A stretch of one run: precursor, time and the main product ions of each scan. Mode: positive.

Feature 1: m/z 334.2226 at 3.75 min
#Product m/z;Abundance
334.219;4
217.146;4
216.130;13
215.127;100
199.133;13
109.101;4
107.082;5
97.101;8

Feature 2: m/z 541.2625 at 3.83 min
#Product m/z;Abundance
541.261;100
539.264;4

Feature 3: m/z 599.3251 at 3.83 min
#Product m/z;Abundance
599.326;100
597.327;5

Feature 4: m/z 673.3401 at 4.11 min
#Product m/z;Abundance
673.339;100
671.329;4

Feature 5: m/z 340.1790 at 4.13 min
#Product m/z;Abundance
340.179;56
337.674;100
196.583;43

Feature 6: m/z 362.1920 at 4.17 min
#Product m/z;Abundance
362.191;100
360.187;12
359.685;12
359.189;6
338.177;3
337.666;5
287.147;4
251.082;7
234.075;3
233.071;7
221.147;3
218.098;4
207.053;4
199.093;4
189.045;6
183.080;4
177.111;12
166.089;5
163.027;3
145.016;4
111.042;3

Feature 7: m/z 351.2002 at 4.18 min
#Product m/z;Abundance
349.179;22
347.165;20
287.143;19
221.139;41
188.097;34
177.111;100
170.910;18
166.084;28
144.069;42
133.085;81
131.067;22
102.067;33

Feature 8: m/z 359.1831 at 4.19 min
#Product m/z;Abundance
359.183;100
337.670;7
337.170;18
321.118;15
315.659;6
315.156;5
293.145;5
284.142;7
277.094;27
271.129;6
251.081;27
249.117;6
240.109;12
234.071;9
233.070;32
227.100;7
221.137;6
218.098;21
207.053;17
205.091;9
196.085;16
189.043;20
183.075;6
177.111;9
174.072;9
161.064;8
145.017;16
133.085;17

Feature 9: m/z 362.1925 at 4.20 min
#Product m/z;Abundance
362.191;100
360.187;10
359.682;24
338.176;8
337.671;12
233.070;7
189.044;6
177.110;15
145.016;13
133.085;10

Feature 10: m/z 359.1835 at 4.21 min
#Product m/z;Abundance
359.184;100
337.166;51
321.120;15
315.159;18
278.096;17
277.094;30
271.132;25
262.122;18
259.085;19
252.083;15
251.078;24
240.113;38
233.070;71
218.095;20
216.124;30
207.053;48
205.097;16
202.107;24
196.087;29
189.042;36
174.067;21
163.025;39
161.066;39
152.057;16
145.015;24
139.050;16
133.086;43
115.038;15

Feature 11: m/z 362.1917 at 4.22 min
#Product m/z;Abundance
362.189;100
360.188;21
359.684;32
133.084;31

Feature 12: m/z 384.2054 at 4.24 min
#Product m/z;Abundance
384.203;100
382.694;3
382.197;5
381.698;9
359.187;2
331.181;3
277.098;3
271.148;2
251.077;3
234.070;3
233.068;4
221.138;4
207.053;4
199.093;2
190.047;2
189.042;3
177.111;4
176.067;3
174.075;2
161.066;2
161.013;2
155.068;2
152.057;3
145.017;3
134.091;2
133.085;12
127.036;3
111.040;3

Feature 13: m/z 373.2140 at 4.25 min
#Product m/z;Abundance
331.173;11
303.176;9
303.141;10
261.127;12
243.125;9
221.137;13
217.102;10
177.113;77
166.085;25
144.074;34
134.091;13
133.085;100
124.079;10
102.065;14

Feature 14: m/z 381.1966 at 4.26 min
#Product m/z;Abundance
381.195;100
365.151;9
359.690;8
359.183;20
347.137;5
337.169;8
321.125;7
303.112;5
293.141;8
287.150;6
277.096;21
262.124;7
252.086;6
251.080;11
240.112;12
233.070;30
218.098;17
207.052;14
196.085;11
189.043;21
183.079;6
177.111;17
174.073;10
163.028;5
161.064;8
145.018;14
144.076;5
133.085;24

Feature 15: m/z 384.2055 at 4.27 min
#Product m/z;Abundance
384.205;100
382.199;10
381.700;10
262.120;2
234.070;3
233.072;5
221.139;3
218.100;2
207.051;2
189.043;4
177.111;4
134.088;3
133.085;3
111.042;5

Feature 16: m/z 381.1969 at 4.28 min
#Product m/z;Abundance
381.196;100
359.693;12
359.185;39
337.165;11
322.126;11
321.127;11
303.089;14
277.095;25
262.129;11
251.079;22
249.120;12
240.114;13
234.067;15
233.069;44
221.135;16
218.099;20
205.089;14
196.089;16
189.042;18
183.077;15
177.112;57
145.015;16
144.077;16
136.931;21
133.085;35

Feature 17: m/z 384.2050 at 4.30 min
#Product m/z;Abundance
384.204;100
382.193;7
381.696;10
177.114;7
133.086;16

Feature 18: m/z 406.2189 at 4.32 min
#Product m/z;Abundance
406.219;100
404.215;3
403.711;3
403.209;1
392.195;1
391.196;1
381.695;2
277.095;1
262.125;1
260.086;1
251.083;1
243.122;1
240.116;1
233.069;2
221.134;1
218.100;1
207.055;1
196.081;1
190.049;1
189.044;2
178.117;2
177.112;2
155.068;1
144.076;1
133.086;4

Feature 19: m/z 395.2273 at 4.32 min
#Product m/z;Abundance
391.212;20
375.194;19
347.171;17
331.172;24
261.130;16
221.137;13
217.103;12
199.097;12
177.113;98
166.085;11
144.074;50
134.085;12
133.085;100

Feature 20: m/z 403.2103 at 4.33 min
#Product m/z;Abundance
403.209;100
381.702;5
381.195;11
365.149;8
321.122;10
284.143;5
277.099;11
265.162;5
262.123;10
259.088;7
251.080;12
240.112;7
234.070;7
233.069;26
227.103;6
218.101;17
217.098;7
207.054;7
205.095;5
196.085;11
189.042;18
177.112;20
174.077;9
163.028;5
161.064;7
145.017;9
144.075;6
133.085;23

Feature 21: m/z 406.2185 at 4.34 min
#Product m/z;Abundance
406.218;100
404.213;4
403.707;3
403.222;2
233.072;2
189.043;3
177.111;2
174.072;3
133.085;5

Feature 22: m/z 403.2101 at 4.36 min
#Product m/z;Abundance
403.207;89
381.195;50
303.116;34
259.084;30
251.084;26
240.105;30
233.066;55
221.102;32
218.097;50
177.109;27
174.077;29
133.086;100
102.068;25

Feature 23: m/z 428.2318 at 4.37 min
#Product m/z;Abundance
428.231;100
426.726;2
426.226;2
425.724;2
425.220;1
404.210;1
403.709;1
393.217;1
381.716;1
373.249;1
321.114;1
307.152;1
277.096;1
263.138;1
262.133;1
251.081;1
240.111;1
234.078;1
233.072;1
227.109;1
221.139;2
218.103;1
207.055;1
189.043;1
177.111;3
145.016;1
144.076;1
133.087;3

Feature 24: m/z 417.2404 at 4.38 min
#Product m/z;Abundance
393.199;15
391.201;14
287.149;12
261.127;17
233.072;19
227.060;18
221.139;47
177.113;48
144.077;32
133.085;100
131.067;12
102.070;17

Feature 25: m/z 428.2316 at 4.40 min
#Product m/z;Abundance
428.230;100
426.220;3
425.728;4
425.219;3
349.187;2
277.103;2
233.068;2
221.139;2
189.044;2
177.112;3
145.020;2
133.085;6

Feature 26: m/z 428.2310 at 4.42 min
#Product m/z;Abundance
428.230;100
426.722;4
425.726;7
425.221;5
221.143;5
177.111;12
133.086;14
124.080;6

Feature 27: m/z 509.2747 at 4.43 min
#Product m/z;Abundance
509.277;100
507.767;5
507.270;4
506.770;13
506.267;10
481.260;3
465.190;3
449.235;3
437.236;4
405.206;5
393.204;4
361.187;6
349.181;6
348.154;3
317.159;3
177.105;3

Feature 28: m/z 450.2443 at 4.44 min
#Product m/z;Abundance
450.243;100
448.240;3
447.734;5
447.237;5
437.238;1
322.123;1
277.098;2
265.166;1
251.081;1
234.070;1
233.067;1
227.106;1
196.083;2
189.042;1
188.101;1
177.113;3
166.088;1
163.029;1
145.017;1
144.078;2
134.088;1
133.084;3
111.038;1

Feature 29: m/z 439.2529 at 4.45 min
#Product m/z;Abundance
437.240;12
393.203;20
349.187;17
303.138;12
287.139;13
265.168;12
221.138;19
217.096;12
207.050;26
178.117;13
177.113;55
144.077;47
134.089;12
133.085;100
102.069;14

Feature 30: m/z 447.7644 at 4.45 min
#Product m/z;Abundance
435.203;19
425.733;25
425.223;58
419.222;24
391.173;14
365.146;18
331.169;17
321.125;16
305.155;15
303.115;16
277.095;30
262.124;20
240.117;16
233.071;50
221.133;21
218.095;32
207.052;22
196.087;16
189.042;50
177.111;90
174.074;25
166.091;26
163.026;15
145.016;30
144.074;24
133.084;100
131.066;20

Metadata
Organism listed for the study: Homo sapiens
Instrument: maXis
Health: no asthma
Material: child mattress dust
Data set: Mattress Dust
